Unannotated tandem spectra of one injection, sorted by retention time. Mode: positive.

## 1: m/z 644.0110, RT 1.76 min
[185.1326, 3], [209.0940, 4], [209.9478, 3], [219.0200, 5], [227.9959, 3], [239.1378, 4], [246.9189, 4], [291.0685, 5], [334.9436, 3], [364.9462, 3], [373.9583, 4], [399.0916, 3], [469.3839, 3], [484.7606, 3], [511.9174, 3], [523.8700, 4], [530.3132, 5], [533.8696, 4], [578.0333, 4], [579.1714, 3], [594.8866, 3], [595.9515, 3], [602.0151, 11], [637.9840, 3], [640.9705, 3], [641.4990, 7], [642.0114, 3], [644.0117, 100]

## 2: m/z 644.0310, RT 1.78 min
[185.9528, 30], [278.0406, 22], [305.8721, 21], [373.1132, 21], [455.9946, 12], [459.0240, 16], [469.1790, 24], [469.9554, 17], [489.8525, 38], [526.1993, 28], [562.0206, 14], [581.9789, 12], [583.3253, 19], [587.2686, 12], [602.0316, 55], [603.0197, 13], [612.9847, 34], [623.0197, 14], [641.0006, 100], [641.4839, 23]

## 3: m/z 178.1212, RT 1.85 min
[109.0984, 10], [114.9531, 11], [119.0489, 45], [134.9527, 5], [149.0138, 6], [178.1212, 100]

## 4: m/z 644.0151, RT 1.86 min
[167.9410, 6], [216.9893, 6], [241.0647, 6], [290.8569, 8], [354.9295, 5], [366.1397, 8], [375.1808, 8], [381.0615, 8], [411.0704, 6], [414.0164, 9], [442.1117, 6], [460.7766, 5], [470.9721, 8], [474.9663, 6], [520.1631, 7], [526.9940, 7], [562.0156, 5], [581.9944, 5], [596.9797, 5], [602.0172, 5], [621.1274, 5], [627.1161, 9], [641.0063, 25], [644.0112, 100]

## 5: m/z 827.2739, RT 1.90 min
[129.0525, 8], [195.0698, 7], [217.0294, 7], [293.0610, 8], [317.0889, 14], [333.0732, 7], [346.1716, 10], [375.8402, 9], [407.1438, 7], [441.4889, 10], [463.1009, 8], [463.1468, 80], [465.0960, 9], [466.1577, 8], [467.1706, 7], [485.0179, 7], [492.2551, 10], [541.0388, 8], [609.2311, 15], [620.9266, 7], [622.0505, 8], [627.2492, 7], [700.5826, 10], [716.9482, 8], [721.1551, 8], [723.9929, 11], [809.2875, 7], [827.2785, 100]

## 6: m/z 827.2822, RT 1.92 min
[129.0504, 8], [187.0578, 6], [191.0445, 7], [207.0893, 9], [242.0642, 7], [299.0717, 11], [319.0589, 10], [365.8878, 6], [394.9995, 10], [429.1313, 7], [445.1327, 7], [447.1513, 6], [463.1422, 33], [468.5594, 6], [483.1259, 12], [591.2040, 9], [599.7271, 7], [609.1959, 19], [621.9041, 7], [650.4767, 7], [658.8918, 6], [672.1492, 6], [706.2267, 6], [733.3614, 6], [742.4440, 7], [765.8565, 6], [771.1253, 8], [827.2755, 100]

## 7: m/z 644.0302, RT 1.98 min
[138.0914, 28], [140.0670, 28], [155.1119, 38], [215.0748, 24], [231.0026, 21], [239.1689, 24], [246.9127, 20], [263.9258, 20], [272.9124, 22], [274.9290, 45], [327.7658, 29], [328.7052, 22], [332.0713, 24], [412.8944, 21], [501.9666, 21], [506.1003, 21], [512.8630, 36], [532.0035, 24], [578.9617, 32], [580.8451, 31], [582.0501, 35], [602.0232, 100], [602.7458, 35], [615.8054, 25], [622.0342, 40], [641.0109, 45], [641.5122, 44], [642.5013, 24]

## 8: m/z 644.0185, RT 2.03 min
[211.1223, 11], [228.9105, 7], [261.0574, 11], [285.9449, 10], [287.9469, 10], [346.8635, 8], [364.0935, 7], [436.0550, 8], [448.0981, 11], [454.0696, 8], [485.0411, 8], [500.0014, 8], [531.8836, 7], [535.8941, 10], [547.0732, 9], [548.1697, 8], [563.6390, 8], [580.1221, 10], [582.0173, 7], [601.9107, 10], [602.0167, 29], [603.0229, 8], [603.9728, 7], [619.9755, 10], [627.8768, 11], [638.0284, 7], [641.0042, 35], [644.0103, 100]

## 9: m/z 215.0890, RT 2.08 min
[100.0703, 3], [109.9685, 5], [131.9286, 8], [133.0272, 3], [137.0511, 4], [162.0722, 7], [193.0038, 5], [193.9850, 6], [198.1856, 3], [208.0480, 10], [211.0403, 7], [215.0885, 100]

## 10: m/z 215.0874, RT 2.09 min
[140.0663, 9], [152.9515, 8], [170.1067, 10], [172.9512, 10], [183.0616, 6], [190.9874, 11], [215.0889, 100]

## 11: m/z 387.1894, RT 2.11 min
[126.0614, 5], [149.1302, 7], [154.0700, 6], [164.0296, 5], [164.0846, 5], [198.8709, 5], [210.1403, 5], [212.1327, 4], [223.1182, 6], [227.0021, 5], [231.0728, 5], [251.0037, 7], [252.1531, 4], [259.1394, 8], [268.1125, 6], [279.1484, 5], [283.1609, 4], [295.1877, 6], [297.1564, 20], [311.0025, 4], [345.9986, 4], [346.9917, 6], [349.1318, 4], [369.0123, 5], [369.1734, 4], [369.2762, 5], [369.3850, 7], [387.1876, 100]

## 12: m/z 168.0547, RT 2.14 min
[84.9593, 16], [95.0446, 4], [113.0351, 7], [116.9601, 4], [117.0394, 5], [118.9970, 4], [120.9763, 5], [121.0614, 3], [126.0433, 6], [138.9905, 4], [139.0510, 15], [139.9772, 4], [144.9642, 4], [146.0401, 10], [148.0553, 30], [148.9563, 7], [150.9892, 3], [163.0267, 9], [164.0299, 3], [166.0529, 4], [168.0525, 100]

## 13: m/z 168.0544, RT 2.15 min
[84.9581, 19], [95.0879, 3], [102.9715, 6], [103.9708, 4], [112.9802, 3], [113.0209, 6], [116.9651, 5], [117.0344, 5], [120.9781, 6], [126.0430, 11], [127.0457, 5], [135.0487, 9], [137.9640, 3], [138.0343, 4], [139.0511, 9], [144.9581, 3], [158.1971, 5], [168.0535, 100]

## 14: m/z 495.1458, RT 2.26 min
[101.0578, 9], [142.9389, 9], [145.0872, 12], [157.0879, 9], [179.1056, 8], [204.0365, 9], [258.1865, 7], [260.9456, 7], [265.1054, 9], [268.8864, 10], [287.1463, 9], [303.0900, 8], [313.0049, 8], [356.7647, 8], [361.0399, 9], [365.1632, 9], [365.9928, 9], [375.1982, 10], [388.2641, 8], [392.0255, 8], [401.8216, 8], [402.1015, 10], [435.1438, 8], [438.2589, 8], [455.0527, 8], [456.7350, 10], [493.1353, 7], [495.1460, 100]

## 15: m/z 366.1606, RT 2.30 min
[150.0257, 14], [167.0025, 8], [186.0880, 5], [193.0674, 10], [220.0710, 7], [228.9104, 5], [230.9705, 10], [231.0562, 8], [235.1033, 10], [255.1767, 11], [265.1245, 8], [287.8998, 6], [305.6871, 7], [306.1573, 36], [321.1210, 5], [322.9934, 8], [337.2041, 6], [340.1371, 10], [341.2379, 7], [359.2492, 8], [363.1514, 6], [364.1688, 50], [366.1653, 100]

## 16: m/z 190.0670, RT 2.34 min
[100.9958, 5], [117.0396, 9], [120.9570, 7], [124.9885, 8], [126.0436, 11], [133.9538, 7], [135.0473, 11], [139.9859, 9], [148.9682, 10], [155.0438, 6], [161.0653, 55], [166.0667, 9], [168.0529, 7], [177.0375, 9], [190.0682, 100]

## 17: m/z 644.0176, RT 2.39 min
[187.1425, 10], [217.0980, 8], [286.1166, 11], [356.0075, 10], [361.0787, 9], [373.9662, 7], [450.7725, 8], [499.0724, 8], [530.9011, 8], [534.1371, 9], [536.9825, 11], [545.4343, 8], [562.0065, 8], [570.4686, 10], [581.1193, 8], [601.1397, 7], [602.0176, 19], [603.0336, 11], [607.0714, 10], [619.9689, 7], [629.1818, 8], [637.9907, 9], [641.0103, 16], [641.2319, 13], [641.4274, 9], [641.5059, 8], [642.0069, 16], [644.0161, 100]

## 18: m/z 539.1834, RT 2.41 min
[131.0493, 59], [142.9343, 71], [149.0204, 49], [214.1057, 61], [238.0768, 59], [239.0894, 83], [252.0762, 100], [253.0496, 49], [259.1127, 68], [279.1764, 49], [315.9662, 68], [326.9201, 59], [333.0444, 44], [389.0255, 66], [405.0623, 63], [412.7397, 66], [413.7582, 49], [419.2285, 51], [437.2557, 80], [442.8273, 49], [456.9295, 56], [490.2058, 66], [493.4521, 73], [496.1925, 76], [498.5008, 66], [524.2542, 51], [536.1986, 59], [537.1752, 59]

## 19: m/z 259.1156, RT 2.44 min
[189.9390, 8], [200.0360, 5], [208.0550, 5], [225.1312, 4], [231.0831, 13], [235.0438, 7], [240.1232, 3], [244.1744, 5], [259.1142, 100]

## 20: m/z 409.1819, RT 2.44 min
[140.0674, 5], [145.0474, 2], [147.9909, 1], [156.0116, 2], [175.0748, 2], [198.9022, 2], [211.0027, 2], [215.9775, 2], [218.1160, 2], [251.1374, 2], [261.9268, 2], [276.0235, 2], [289.1333, 4], [297.0578, 2], [303.1106, 3], [305.1555, 2], [311.0558, 3], [349.0711, 3], [373.1630, 2], [379.9789, 4], [383.9625, 2], [384.9849, 2], [400.6862, 1], [401.9883, 2], [407.1900, 8], [407.2404, 2], [409.1829, 100]

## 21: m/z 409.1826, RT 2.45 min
[128.0746, 1], [133.0075, 1], [137.0109, 1], [138.9830, 1], [150.1414, 1], [151.9815, 1], [193.0684, 1], [198.9677, 1], [207.0533, 2], [217.9675, 1], [231.9667, 1], [262.1414, 1], [264.9935, 2], [271.9961, 1], [289.9883, 1], [338.2078, 1], [341.2387, 1], [344.9992, 1], [349.1868, 2], [350.1918, 1], [372.2147, 1], [383.9828, 1], [385.0022, 4], [388.9382, 1], [399.1510, 2], [407.1896, 18], [407.2356, 1], [409.1827, 100]

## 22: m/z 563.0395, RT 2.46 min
[135.1065, 3], [184.0898, 2], [189.1340, 2], [246.1302, 2], [269.0921, 2], [270.9667, 2], [271.0315, 11], [278.9996, 2], [280.0941, 3], [281.1533, 2], [292.8964, 3], [293.0119, 100], [293.1304, 2], [293.2874, 2], [293.9880, 3], [294.0160, 11], [295.0057, 3], [295.0311, 4], [295.1594, 3], [297.0951, 2], [311.0235, 4], [313.0097, 3], [345.0065, 3], [427.1015, 2], [446.0586, 3], [515.9091, 3], [543.1904, 2], [544.3470, 2]

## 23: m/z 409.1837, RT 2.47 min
[349.1830, 14], [350.1875, 3], [407.1886, 100], [409.1849, 34]

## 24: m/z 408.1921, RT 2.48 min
[349.1845, 54], [350.1877, 8], [408.1918, 100]

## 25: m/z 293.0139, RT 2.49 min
[79.0545, 7], [101.0637, 7], [117.0687, 5], [147.0793, 7], [148.0717, 5], [151.0873, 7], [165.0678, 9], [218.9048, 6], [253.9870, 8], [293.0163, 100]

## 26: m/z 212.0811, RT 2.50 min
[113.0322, 6], [126.0435, 8], [139.0545, 6], [153.8886, 5], [161.0662, 28], [178.0447, 9], [183.0759, 23], [183.9316, 12], [208.0583, 6], [212.0795, 100]

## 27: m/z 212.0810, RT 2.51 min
[81.0688, 6], [113.0363, 11], [146.0420, 8], [148.0606, 8], [152.0567, 13], [174.0744, 6], [181.0413, 7], [183.0790, 18], [194.0960, 5], [200.0781, 6], [203.0213, 7], [212.0796, 100]

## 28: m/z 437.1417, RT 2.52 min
[110.0717, 6], [145.0175, 8], [162.0483, 5], [175.1186, 7], [177.0461, 4], [180.0235, 5], [195.0562, 5], [222.0685, 10], [225.0601, 5], [247.0980, 10], [251.0825, 5], [254.0628, 6], [268.0070, 6], [292.0566, 7], [293.0677, 4], [298.0787, 5], [311.1723, 5], [364.9167, 5], [369.1602, 6], [379.1268, 21], [389.0967, 4], [392.1903, 6], [412.9679, 4], [418.0138, 5], [418.1447, 9], [421.2080, 6], [435.2184, 9], [437.1387, 100]

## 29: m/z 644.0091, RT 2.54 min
[152.0686, 8], [162.0884, 8], [199.1348, 17], [229.9697, 9], [254.9196, 9], [258.8944, 9], [266.1417, 10], [287.9467, 8], [316.9604, 11], [333.0386, 8], [351.9397, 9], [411.1519, 9], [443.0902, 9], [451.2077, 11], [458.0328, 8], [555.0869, 9], [558.9971, 9], [566.9747, 10], [596.5236, 9], [601.6325, 9], [601.9269, 8], [602.0197, 23], [622.0222, 8], [641.0086, 45], [641.2378, 8], [641.5003, 10], [641.9983, 17], [644.0115, 100]

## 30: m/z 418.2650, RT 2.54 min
[103.0372, 100], [132.0749, 11], [145.0890, 17], [147.0679, 10], [148.0837, 10], [164.0961, 10], [191.0830, 18], [217.1324, 10], [218.0196, 12], [236.1268, 10], [281.0675, 15], [281.1498, 16], [283.1754, 12], [295.1698, 13], [305.1572, 40], [306.9967, 17], [323.1627, 10], [348.8614, 11], [350.0357, 13], [353.1783, 40], [354.1858, 26], [363.1617, 72], [364.1713, 12], [382.0241, 11], [398.7112, 14], [399.1180, 12], [399.1878, 66], [400.1932, 25]

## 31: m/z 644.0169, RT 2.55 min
[259.1470, 7], [289.9509, 5], [301.1450, 5], [347.1519, 5], [375.1378, 5], [376.1761, 5], [393.0265, 7], [410.7758, 8], [412.0077, 7], [425.4391, 10], [441.2104, 6], [447.1923, 5], [468.9484, 9], [479.9848, 6], [481.2660, 9], [495.2044, 6], [496.1140, 11], [509.0946, 6], [525.3048, 6], [601.0270, 5], [603.0217, 9], [620.9559, 7], [635.5488, 7], [640.3927, 5], [640.9937, 12], [641.7214, 9], [642.2344, 7], [644.0100, 100]

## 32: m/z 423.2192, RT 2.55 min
[111.0794, 6], [159.1181, 5], [179.0946, 4], [191.0038, 5], [193.0729, 7], [235.1125, 5], [246.9915, 6], [266.1843, 6], [270.9838, 3], [279.1739, 4], [287.0255, 5], [315.0636, 4], [319.1391, 4], [342.7712, 5], [363.1566, 35], [397.8558, 5], [400.8802, 4], [401.1887, 4], [404.1797, 5], [405.1832, 3], [421.1673, 100], [421.6891, 4], [423.2199, 42]

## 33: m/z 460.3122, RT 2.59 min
[89.0569, 8], [121.0047, 3], [132.9509, 5], [133.0829, 11], [167.0449, 4], [177.1077, 5], [192.8863, 4], [254.0627, 6], [265.1664, 4], [276.0439, 4], [289.0122, 3], [293.1261, 5], [306.1489, 4], [353.3401, 3], [371.2076, 3], [372.2237, 3], [393.6842, 3], [397.1843, 3], [415.2544, 19], [416.2683, 7], [417.2624, 6], [423.0385, 3], [439.2096, 7], [440.2112, 3], [442.6781, 4], [443.2890, 3], [458.1958, 6], [460.3100, 100]

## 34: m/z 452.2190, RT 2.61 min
[393.2089, 62], [394.2155, 10], [452.2195, 100]

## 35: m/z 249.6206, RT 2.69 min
[84.9610, 7], [117.0411, 6], [124.9955, 7], [139.0492, 13], [145.0192, 12], [148.0590, 7], [149.0376, 7], [160.0581, 7], [161.0738, 9], [163.0279, 31], [174.0725, 11], [175.0618, 8], [181.0368, 20], [182.0685, 6], [183.0795, 32], [189.0445, 13], [196.0867, 12], [199.0437, 9], [205.0604, 9], [205.0927, 44], [207.0537, 46], [215.0567, 6], [218.0970, 12], [220.9053, 8], [227.1039, 100], [229.1035, 6], [233.0727, 20], [246.7974, 9]

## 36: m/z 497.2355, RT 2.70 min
[177.1172, 1], [184.1270, 1], [199.0618, 1], [219.0060, 1], [226.0175, 1], [274.1180, 1], [294.0623, 1], [311.9674, 1], [355.1716, 1], [359.0388, 1], [364.0643, 1], [371.1063, 1], [388.0306, 1], [399.0056, 1], [404.9860, 1], [407.1566, 1], [419.1649, 1], [437.2361, 2], [478.1877, 1], [484.7143, 1], [495.0975, 1], [495.1846, 2], [495.2436, 12], [497.2350, 100]

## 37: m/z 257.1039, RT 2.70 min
[114.9692, 9], [116.9648, 7], [125.0215, 16], [131.9536, 7], [134.9751, 21], [138.9803, 6], [141.0344, 9], [147.0367, 17], [148.0387, 10], [149.0330, 7], [151.1036, 10], [160.0400, 21], [165.1283, 11], [171.0470, 6], [180.0014, 10], [203.0730, 10], [204.0712, 12], [205.0237, 14], [207.0142, 12], [213.0804, 10], [222.0198, 9], [223.0241, 7], [235.0920, 17], [236.0368, 12], [236.1339, 11], [241.1548, 8], [249.0410, 27], [257.1022, 100]

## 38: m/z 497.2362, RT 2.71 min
[437.2356, 11], [438.2410, 3], [495.2413, 100], [497.2386, 16]

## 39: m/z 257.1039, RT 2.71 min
[129.1034, 35], [138.0316, 70], [139.0520, 31], [145.0176, 47], [147.0379, 46], [152.0611, 38], [152.9860, 27], [159.9989, 26], [160.0493, 54], [161.0647, 84], [168.0542, 41], [182.0648, 34], [182.9918, 31], [183.0779, 81], [198.0710, 30], [203.0244, 26], [204.0744, 32], [205.0151, 79], [205.8961, 47], [207.0485, 24], [218.1016, 24], [226.0944, 27], [227.1027, 31], [229.1489, 26], [231.0344, 47], [240.1977, 28], [251.0443, 36], [257.1041, 100]

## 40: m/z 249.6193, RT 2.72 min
[115.0133, 6], [124.0525, 5], [126.0444, 6], [132.0563, 6], [139.0504, 13], [142.9836, 5], [156.9913, 5], [161.0646, 40], [163.0268, 18], [170.0595, 7], [173.0444, 8], [174.0673, 7], [183.0818, 8], [189.0388, 15], [194.0710, 8], [196.0022, 9], [196.0828, 7], [198.0810, 6], [205.0419, 5], [205.0891, 21], [207.0535, 41], [221.0666, 7], [227.1053, 100], [228.1032, 7], [229.1037, 7], [233.0693, 22], [234.0818, 5], [240.1141, 6]

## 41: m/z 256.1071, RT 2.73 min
[103.0370, 4], [138.0305, 9], [147.0420, 8], [148.0589, 4], [151.0268, 6], [152.0602, 5], [160.0519, 5], [161.0389, 8], [161.0602, 15], [168.0582, 5], [174.0735, 7], [178.9992, 4], [183.0765, 4], [195.1202, 4], [196.0834, 4], [203.0794, 6], [205.0374, 6], [205.0930, 8], [209.0142, 4], [218.0250, 5], [221.0639, 5], [227.1041, 12], [231.9329, 5], [234.0960, 6], [247.0517, 7], [249.0420, 7], [251.0782, 12], [256.1068, 100]

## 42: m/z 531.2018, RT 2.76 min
[116.0044, 5], [117.0449, 6], [160.1027, 4], [187.1485, 4], [191.0298, 4], [192.1027, 5], [193.9937, 4], [200.0496, 4], [217.0362, 6], [232.9854, 5], [234.1489, 6], [255.0252, 4], [323.1273, 6], [331.1649, 4], [337.1744, 6], [370.0682, 5], [376.8701, 5], [393.2264, 4], [401.1212, 6], [402.9852, 6], [424.1528, 6], [473.1951, 31], [474.2070, 4], [486.7925, 4], [511.2007, 6], [529.2374, 7], [529.2755, 4], [531.2043, 100]

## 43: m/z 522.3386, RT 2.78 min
[87.0437, 4], [89.0592, 47], [90.0628, 1], [107.0683, 1], [131.0720, 1], [133.0858, 47], [134.0899, 2], [175.0978, 1], [177.1119, 19], [178.1141, 1], [219.1218, 1], [221.1390, 6], [222.1413, 2], [265.1668, 4], [271.1294, 1], [283.1762, 1], [309.1901, 3], [327.2025, 1], [353.2145, 2], [371.2266, 1], [397.2449, 2], [415.2503, 2], [459.2800, 3], [503.3066, 100], [504.3087, 22], [505.3132, 6], [520.3332, 90], [522.3369, 5]

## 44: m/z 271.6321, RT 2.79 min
[89.0592, 7], [113.0596, 4], [124.0883, 4], [126.0435, 4], [133.0867, 8], [139.0504, 11], [145.0173, 28], [152.0602, 5], [154.0719, 4], [161.0686, 25], [163.0321, 12], [174.0701, 13], [181.0398, 22], [183.0792, 19], [189.0453, 26], [190.0052, 7], [196.0776, 6], [205.0947, 17], [207.0519, 32], [208.0558, 8], [218.0969, 9], [227.1022, 26], [233.0699, 25], [239.0796, 8], [249.1183, 100], [251.0803, 39], [252.0802, 4], [257.1875, 8]

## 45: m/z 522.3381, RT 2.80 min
[87.0429, 4], [89.0593, 47], [90.0631, 2], [107.0712, 1], [131.0708, 2], [133.0858, 51], [134.0892, 3], [175.0955, 1], [177.1121, 22], [178.1155, 1], [221.1395, 7], [265.1647, 4], [271.1314, 2], [309.1914, 3], [327.2047, 1], [353.2161, 2], [371.2270, 1], [397.2452, 1], [415.2558, 2], [459.2805, 3], [460.2806, 1], [485.2960, 1], [503.3064, 100], [504.3102, 23], [505.3120, 6], [520.3328, 89], [522.3372, 5]

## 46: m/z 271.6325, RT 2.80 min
[126.0437, 20], [127.0058, 11], [139.0515, 13], [145.0146, 27], [152.0600, 12], [161.0633, 41], [163.0261, 36], [174.0757, 31], [181.0405, 23], [183.0807, 24], [188.0964, 12], [189.0470, 19], [196.0853, 19], [197.0975, 11], [199.1106, 10], [205.0913, 26], [207.0529, 93], [209.0553, 10], [213.8383, 14], [215.1906, 13], [218.0990, 24], [227.1073, 33], [233.0732, 34], [249.1202, 100], [250.1243, 19], [251.0828, 70], [252.0827, 16], [263.1628, 10]

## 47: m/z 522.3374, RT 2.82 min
[87.0426, 4], [89.0591, 37], [90.0625, 2], [131.0701, 2], [133.0854, 49], [134.0895, 3], [175.0947, 2], [177.1120, 24], [178.1159, 3], [221.1406, 6], [265.1671, 2], [283.1753, 3], [309.1932, 2], [327.2014, 1], [353.2175, 3], [371.2323, 1], [397.2417, 1], [415.2556, 2], [459.2778, 2], [485.2960, 1], [503.3057, 100], [504.3101, 22], [505.3110, 4], [520.2236, 1], [520.3333, 78], [522.3379, 3]

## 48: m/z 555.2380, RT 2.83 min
[97.1004, 2], [143.0830, 2], [160.9955, 2], [163.0214, 2], [194.1341, 1], [207.0580, 2], [279.0721, 1], [291.0269, 1], [317.1660, 1], [319.0260, 1], [418.0272, 2], [437.2349, 7], [438.2307, 2], [442.0607, 2], [442.0831, 1], [471.9120, 2], [473.1440, 1], [495.2411, 14], [496.2452, 6], [496.2766, 3], [497.2532, 2], [498.2458, 2], [511.2661, 1], [518.1233, 2], [552.1851, 1], [553.1306, 3], [553.2477, 100], [555.2421, 30]

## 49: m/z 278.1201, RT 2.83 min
[95.0562, 10], [117.0660, 9], [128.9941, 10], [141.0498, 8], [145.0197, 7], [146.9761, 9], [148.0477, 13], [161.0651, 19], [166.9984, 9], [168.0563, 10], [171.1352, 7], [174.0722, 9], [177.0410, 8], [179.0010, 9], [183.0790, 11], [190.0708, 18], [196.0853, 32], [207.0530, 8], [222.0151, 7], [225.0379, 7], [225.0909, 11], [227.1125, 15], [234.1017, 6], [235.0946, 6], [249.1149, 11], [251.0318, 7], [253.8513, 10], [278.1215, 100]

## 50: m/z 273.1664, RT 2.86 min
[89.0559, 11], [126.0917, 7], [132.0845, 6], [166.9519, 11], [177.1122, 10], [183.0191, 7], [214.8662, 7], [218.1077, 10], [234.9455, 5], [240.7658, 11], [257.1452, 8], [261.9575, 10], [273.1649, 100]

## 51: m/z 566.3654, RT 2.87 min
[87.0443, 3], [89.0592, 38], [90.0630, 2], [107.0694, 1], [131.0712, 2], [133.0858, 37], [134.0889, 3], [175.0962, 1], [177.1121, 16], [178.1155, 1], [221.1375, 4], [239.1471, 1], [265.1651, 2], [309.1913, 1], [327.2001, 1], [353.2152, 2], [371.2256, 1], [459.2761, 1], [503.3073, 2], [547.3323, 66], [548.3351, 17], [549.3365, 3], [564.3586, 100], [566.3664, 6]

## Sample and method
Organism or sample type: Homo sapiens
Mass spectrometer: maXis impact HD
Material: stool (fecal swab)
Extract: 90% ethanol-water
Method: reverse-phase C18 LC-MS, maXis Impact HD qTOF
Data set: American Gut Phase 1 - Metabolomics
